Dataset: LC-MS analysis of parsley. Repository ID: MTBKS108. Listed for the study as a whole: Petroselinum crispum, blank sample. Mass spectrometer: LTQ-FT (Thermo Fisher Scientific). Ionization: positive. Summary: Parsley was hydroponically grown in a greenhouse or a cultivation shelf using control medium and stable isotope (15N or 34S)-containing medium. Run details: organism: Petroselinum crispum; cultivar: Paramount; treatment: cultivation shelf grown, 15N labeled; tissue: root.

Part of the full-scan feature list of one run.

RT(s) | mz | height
4759 | 479.289 | 2.5e6
4822 | 423.264 | 1.1e5
4863 | 521.335 | 4.1e6
4863 | 1041.677 | 1.2e5
4865 | 520.343 | 1.0e5
4904 | 483.322 | 1.0e5
4907 | 517.187 | 1.0e5
4929 | 939.323 | 2.5e5
4944 | 271.096 | 3.0e5
4955 | 223.097 | 2.0e5
4957 | 833.623 | 1.1e5
4959 | 521.335 | 7.8e6
4959 | 375.243 | 1.1e6
4959 | 520.340 | 2.6e5
4963 | 433.238 | 1.0e5
4963 | 599.315 | 1.0e5
4980 | 301.180 | 3.6e5
4980 | 241.159 | 1.1e5
4994 | 939.324 | 2.1e5
5002 | 455.290 | 1.4e6
5045 | 523.280 | 5.3e5
5064 | 347.248 | 6.8e5
5093 | 344.235 | 1.2e5
5103 | 345.232 | 3.6e6
5103 | 689.458 | 1.0e6
5103 | 344.235 | 1.5e5
5103 | 688.462 | 1.0e5
5126 | 451.284 | 2.0e5
5133 | 534.363 | 1.4e5
5151 | 301.107 | 1.3e6
5151 | 233.044 | 5.4e5
5198 | 284.201 | 3.7e5
5198 | 545.365 | 1.0e5
5200 | 357.222 | 1.1e5
5202 | 756.554 | 2.7e5
5202 | 787.535 | 1.2e5
5210 | 271.097 | 1.8e6
5212 | 203.034 | 1.2e6
5212 | 601.399 | 2.4e5
5212 | 1229.867 | 1.4e5
5212 | 882.590 | 1.0e5
5214 | 755.436 | 3.7e5
5214 | 1212.859 | 3.2e5
5214 | 582.384 | 3.0e5
5214 | 815.546 | 2.1e5
5214 | 520.382 | 2.1e5
5214 | 398.250 | 1.9e5
5214 | 429.317 | 1.6e5
5214 | 225.164 | 1.6e5
5214 | 788.558 | 1.4e5
5214 | 614.403 | 1.2e5
5214 | 895.647 | 1.1e5
5215 | 284.202 | 1.5e6
5217 | 969.681 | 7.8e6
5217 | 987.692 | 3.6e6
5217 | 526.370 | 2.2e6
5217 | 503.354 | 2.0e6
5217 | 1010.709 | 1.0e6
5217 | 640.419 | 5.8e5
5217 | 573.376 | 4.9e5
5217 | 712.513 | 4.7e5
5217 | 543.365 | 2.8e5
5217 | 653.476 | 2.7e5
5219 | 727.509 | 2.0e7
5219 | 485.342 | 8.1e6
5219 | 745.523 | 5.2e6
5219 | 709.501 | 4.9e6
5219 | 599.391 | 4.0e6
5219 | 544.381 | 2.0e6
5219 | 951.672 | 1.9e6
5219 | 841.561 | 1.8e6
5219 | 671.485 | 1.8e6
5219 | 467.333 | 1.7e6
5219 | 581.381 | 9.2e5
5219 | 617.402 | 8.8e5
5219 | 913.657 | 6.2e5
5219 | 859.572 | 4.6e5
5219 | 1211.855 | 3.7e5
5219 | 823.551 | 3.6e5
5219 | 1028.722 | 3.5e5
5219 | 689.498 | 1.7e5
5219 | 225.165 | 1.4e5
5219 | 325.229 | 1.2e5
5219 | 555.365 | 1.1e5
5219 | 816.550 | 1.1e5
5220 | 768.539 | 5.1e6
5220 | 786.550 | 1.9e6
5220 | 750.529 | 6.5e5
5220 | 357.223 | 5.3e5
5220 | 727.484 | 4.3e5
5220 | 762.551 | 2.4e5
5220 | 266.191 | 2.0e5
5220 | 470.344 | 1.9e5
5220 | 485.331 | 1.8e5
5220 | 763.535 | 1.6e5
5220 | 1230.872 | 1.3e5
5220 | 931.669 | 1.2e5
5220 | 992.700 | 1.2e5
5220 | 785.535 | 1.2e5
5220 | 471.271 | 1.0e5
5222 | 508.360 | 4.0e5
5222 | 567.398 | 2.0e5
5223 | 379.213 | 1.9e5
5231 | 396.239 | 4.2e5
5231 | 379.213 | 3.2e5
5233 | 621.382 | 1.8e5
5233 | 797.632 | 1.2e5
5235 | 410.255 | 1.6e5
5235 | 417.169 | 1.3e5
5239 | 433.223 | 4.0e5
5239 | 468.261 | 1.8e5
5239 | 473.216 | 1.1e5
5265 | 643.365 | 1.2e5
5270 | 401.196 | 2.2e6
5270 | 419.207 | 1.7e6
5270 | 436.234 | 8.3e5
5270 | 854.436 | 2.2e5
5270 | 457.163 | 2.1e5
5270 | 503.277 | 1.6e5
5272 | 441.189 | 1.7e5
5322 | 497.336 | 2.6e6
5325 | 993.673 | 1.4e5
5372 | 523.353 | 3.4e5
5391 | 373.215 | 1.4e5
5426 | 193.086 | 1.7e5
5446 | 757.556 | 1.2e5
5467 | 827.409 | 2.0e5
5531 | 523.353 | 2.9e5
5550 | 674.520 | 9.8e4
5604 | 429.131 | 2.2e5
5604 | 413.158 | 1.4e5
5604 | 193.086 | 1.2e5
5604 | 408.202 | 1.1e5
5690 | 326.212 | 7.4e5
5732 | 285.185 | 2.5e5
5782 | 326.212 | 1.2e5
5819 | 641.535 | 1.9e5
5819 | 329.248 | 1.3e5
5819 | 327.272 | 1.1e5
5829 | 555.421 | 2.5e5
5829 | 811.415 | 1.3e5
5842 | 531.384 | 2.8e5
5842 | 328.228 | 1.9e5
5859 | 403.233 | 2.2e5
5951 | 445.122 | 1.1e5
5957 | 639.559 | 1.5e5
5957 | 327.272 | 1.1e5
5967 | 471.363 | 3.2e6
5967 | 453.352 | 1.1e6
5967 | 738.564 | 8.2e5
5967 | 309.233 | 4.7e5
5967 | 824.678 | 2.3e5
5967 | 1009.825 | 1.1e5
5969 | 697.535 | 2.7e6
5969 | 268.206 | 2.4e6
5969 | 512.390 | 1.2e6
5969 | 715.547 | 9.1e5
5969 | 783.650 | 8.8e5
5969 | 641.510 | 6.8e5
5969 | 494.380 | 2.2e5
5969 | 756.574 | 1.6e5
5969 | 682.538 | 1.6e5
5969 | 801.661 | 1.1e5
5975 | 666.605 | 9.4e5
5975 | 937.866 | 5.6e5
5975 | 643.589 | 4.9e5
5975 | 653.574 | 3.3e5
5977 | 569.437 | 2.0e5
5988 | 649.561 | 1.6e5
6005 | 475.395 | 1.9e5
6022 | 467.281 | 3.0e5
6022 | 950.584 | 1.3e5
6038 | 449.270 | 4.0e5
6052 | 484.307 | 1.3e6
6052 | 505.237 | 4.9e5
6052 | 498.324 | 3.5e5
6052 | 393.244 | 3.0e5
6052 | 950.586 | 2.0e5
6052 | 512.340 | 1.7e5
6052 | 537.335 | 1.6e5
6052 | 551.351 | 1.0e5
6069 | 592.551 | 9.9e4
6071 | 538.391 | 3.9e5
6071 | 503.354 | 1.5e5
6083 | 666.607 | 3.5e5
6083 | 643.591 | 2.3e5
6092 | 535.344 | 1.3e5
6110 | 811.417 | 1.2e5
6122 | 653.576 | 1.2e5
6189 | 538.392 | 1.3e5
6189 | 552.408 | 1.2e5
6212 | 600.419 | 1.3e5
6243 | 424.322 | 6.5e5
6243 | 375.269 | 4.5e5
6243 | 438.338 | 2.4e5
6243 | 431.236 | 2.1e5
6243 | 415.262 | 1.5e5
6245 | 410.307 | 2.3e5
6245 | 589.413 | 1.6e5
6248 | 536.376 | 1.0e5
6253 | 423.291 | 1.8e5
6289 | 282.280 | 1.3e5
